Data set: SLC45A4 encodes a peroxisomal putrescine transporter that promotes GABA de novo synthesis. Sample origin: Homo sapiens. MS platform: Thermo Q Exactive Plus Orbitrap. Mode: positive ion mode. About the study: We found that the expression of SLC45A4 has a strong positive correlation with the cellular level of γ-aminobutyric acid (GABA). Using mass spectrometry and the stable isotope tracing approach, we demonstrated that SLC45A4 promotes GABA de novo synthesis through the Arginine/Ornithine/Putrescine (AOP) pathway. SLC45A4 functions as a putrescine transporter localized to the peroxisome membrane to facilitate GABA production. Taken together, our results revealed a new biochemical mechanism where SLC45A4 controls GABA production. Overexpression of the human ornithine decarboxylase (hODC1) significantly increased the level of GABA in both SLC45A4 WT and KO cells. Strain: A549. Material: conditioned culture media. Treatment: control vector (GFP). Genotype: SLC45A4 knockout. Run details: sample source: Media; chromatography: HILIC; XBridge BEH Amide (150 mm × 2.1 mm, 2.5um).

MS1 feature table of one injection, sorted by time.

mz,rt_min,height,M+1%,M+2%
87.067,17.51,4.8e4,-,-
222.005,17.51,4.6e4,-,-
134.118,17.52,4.7e4,-,-
415.779,17.52,4.7e4,-,-
268.175,17.52,3.9e4,-,-
416.286,17.53,9.2e4,-,-
211.096,17.54,4.9e4,-,-
138.030,17.54,4.6e4,-,-
139.075,17.54,4.0e4,-,-
153.103,17.56,4.0e4,-,-
103.051,17.57,4.5e4,-,-
183.113,17.57,3.9e4,-,-
130.123,17.57,3.8e4,-,-
197.121,17.57,9.5e4,-,-
246.170,17.57,3.9e4,-,-
194.139,17.57,3.9e4,-,-
459.806,17.57,3.8e4,-,-
121.065,17.58,6.8e4,-,-
257.179,17.58,9.1e4,-,-
399.248,17.58,4.1e4,-,-
448.276,17.58,4.1e4,-,-
376.211,17.58,3.7e4,-,-
415.278,17.59,1.0e5,-,-
162.112,17.59,4.0e4,-,-
206.027,17.60,5.5e4,-,-
108.081,17.60,4.1e4,-,-
211.133,17.60,3.8e4,-,-
261.131,17.61,4.0e4,-,-
395.239,17.62,4.7e4,-,-
200.023,17.63,5.2e4,-,-
163.097,17.63,3.9e4,-,-
139.075,17.63,3.8e4,-,-
191.103,17.64,3.8e4,-,-
96.056,17.65,5.5e4,-,-
393.766,17.66,4.0e4,-,-
216.123,17.66,3.8e4,-,-
201.123,17.66,3.8e4,-,-
206.129,17.66,3.8e4,-,-
503.330,17.67,5.7e4,-,-
126.066,17.67,3.7e4,-,-
226.165,17.68,4.5e4,-,-
268.175,17.70,4.2e4,-,-
433.284,17.71,4.5e4,-,-
415.779,17.71,3.8e4,-,-
120.102,17.72,3.9e4,-,-
127.087,17.73,1.2e5,-,-
301.141,17.73,3.8e4,-,-
548.364,17.73,1.0e5,-,-
218.139,17.73,3.8e4,-,-
227.139,17.74,1.3e5,-,-
211.096,17.74,5.7e4,-,-
266.160,17.75,3.8e4,-,-
187.144,17.76,4.2e4,-,-
192.138,17.76,4.0e4,-,-
432.280,17.78,2.0e5,-,-
370.244,17.78,5.5e4,-,-
239.164,17.78,4.3e4,-,-
376.211,17.78,3.8e4,-,-
202.107,17.78,3.7e4,-,-
311.206,17.79,1.3e5,-,-
139.075,17.79,4.0e4,-,-
98.072,17.79,3.8e4,-,-
404.249,17.80,7.8e4,-,-
264.253,17.80,7.6e4,-,-
233.099,17.80,5.2e4,-,-
327.201,17.80,4.6e4,-,-
197.128,17.80,4.5e4,-,-
344.207,17.80,4.3e4,-,-
240.884,17.80,4.3e4,-,-
173.129,17.80,4.1e4,-,-
288.253,17.80,3.8e4,-,-
228.150,17.80,6.3e4,-,-
302.269,17.80,6.1e4,-,-
209.154,17.81,4.0e4,-,-
112.112,17.81,4.0e4,-,-
230.175,17.82,7.2e4,-,-
256.154,17.82,6.6e4,-,-
123.117,17.82,4.4e4,-,-
163.133,17.82,1.8e5,-,-
304.285,17.82,1.1e5,-,-
460.312,17.82,1.0e5,-,-
406.280,17.82,9.9e4,-,-
211.097,17.82,7.1e4,-,-
227.212,17.82,5.7e4,-,-
194.139,17.82,5.1e4,-,-
276.196,17.82,4.8e4,-,-
284.295,17.82,4.6e4,-,-
247.227,17.83,6.9e4,-,-
272.258,17.83,5.0e4,-,-
240.196,17.83,4.7e4,-,-
162.091,17.83,3.7e4,-,-
259.115,17.83,3.8e4,-,-
222.149,17.84,5.4e4,-,-
255.207,17.84,4.1e4,-,-
270.279,17.84,3.8e4,-,-
207.086,17.84,3.8e4,-,-
226.180,17.85,1.7e5,-,-
172.133,17.85,8.7e4,-,-
240.131,17.85,8.6e4,-,-
444.380,17.85,3.9e4,-,-
246.170,17.85,4.4e4,-,-
181.122,17.86,3.8e4,-,-
414.270,17.87,6.5e4,-,-
250.179,17.87,4.2e4,-,-
354.264,17.88,3.8e4,-,-
244.227,17.88,6.3e4,-,-
142.123,17.88,3.9e4,-,-
195.149,17.88,3.9e4,-,-
123.081,17.89,1.0e5,-,-
109.102,17.89,5.1e4,-,-
222.062,17.89,4.3e4,-,-
139.075,17.89,3.8e4,-,-
413.266,17.90,9.5e4,-,-
402.358,17.90,4.6e4,-,-
180.159,17.90,4.4e4,-,-
267.195,17.90,3.7e4,-,-
278.211,17.90,5.3e4,-,-
429.369,17.90,3.8e4,-,-
230.248,17.91,1.2e5,-,-
392.264,17.91,9.2e4,-,-
198.185,17.91,6.3e4,-,-
240.180,17.91,6.3e4,-,-
196.133,17.91,5.2e4,-,-
416.374,17.92,6.6e4,-,-
253.191,17.92,3.9e4,-,-
150.091,17.92,5.4e4,-,-
449.337,17.92,4.7e4,-,-
141.102,17.92,4.2e4,-,-
99.081,17.92,4.2e4,-,-
209.173,17.92,3.9e4,-,-
402.233,17.92,3.8e4,-,-
233.078,17.93,8.9e4,-,-
384.326,17.93,6.8e4,-,-
227.175,17.93,6.3e4,-,-
184.133,17.93,6.1e4,-,-
112.112,17.93,4.6e4,-,-
239.164,17.93,4.2e4,-,-
101.035,17.93,4.1e4,-,-
284.185,17.93,3.8e4,-,-
109.076,17.93,3.7e4,-,-
261.110,17.93,2.0e5,-,-
151.087,17.93,6.2e4,-,-
139.095,17.93,4.6e4,-,-
210.185,17.93,4.1e4,-,-
191.164,17.93,3.9e4,-,-
182.118,17.94,1.5e5,-,-
214.144,17.94,7.8e4,-,-
282.191,17.94,7.2e4,-,-
399.178,17.94,5.4e4,-,-
228.159,17.94,4.6e4,-,-
270.279,17.94,3.9e4,-,-
246.170,17.95,4.0e4,-,-
337.105,17.96,1.7e5,-,-
181.122,17.96,4.3e4,-,-
142.123,17.96,3.9e4,-,-
185.117,17.96,3.8e4,-,-
203.092,17.98,4.1e4,-,-
442.301,17.98,5.2e4,-,-
493.350,17.98,4.3e4,-,-
136.112,17.98,3.8e4,-,-
489.398,17.99,6.0e4,-,-
240.884,17.99,4.7e4,-,-
186.149,17.99,4.6e4,-,-
376.211,17.99,3.9e4,-,-
477.369,17.99,6.4e4,-,-
180.102,18.00,8.2e4,-,-
441.297,18.01,1.7e5,-,-
162.091,18.01,4.6e4,-,-
107.967,18.01,4.5e4,-,-
123.092,18.01,4.4e4,-,-
365.136,18.02,1.5e5,-,-
198.149,18.02,9.5e4,-,-
154.123,18.02,7.2e4,-,-
284.331,18.02,4.6e4,-,-
163.983,18.02,4.5e4,-,-
253.044,18.02,4.2e4,-,-
195.186,18.02,4.1e4,-,-
172.170,18.02,3.8e4,-,-
186.953,18.03,5.3e4,-,-
128.107,18.03,4.2e4,-,-
552.197,18.04,4.0e4,-,-
174.149,18.04,5.5e4,-,-
214.180,18.04,4.2e4,-,-
518.317,18.04,3.9e4,-,-
108.081,18.05,4.6e4,-,-
425.362,18.05,3.9e4,-,-
180.138,18.06,4.5e4,-,-
244.263,18.07,1.0e5,-,-
447.347,18.09,1.8e5,30,-
469.329,18.09,5.8e4,-,-
344.207,18.09,4.2e4,-,-
202.180,18.10,1.8e5,-,-
130.123,18.10,4.0e4,-,-
144.138,18.10,3.7e4,-,-
338.108,18.11,4.0e4,-,-
150.113,18.12,3.7e4,-,-
156.138,18.12,1.5e5,-,-
219.174,18.13,5.5e4,-,-
141.066,18.16,4.1e4,-,-
200.201,18.18,6.7e4,-,-
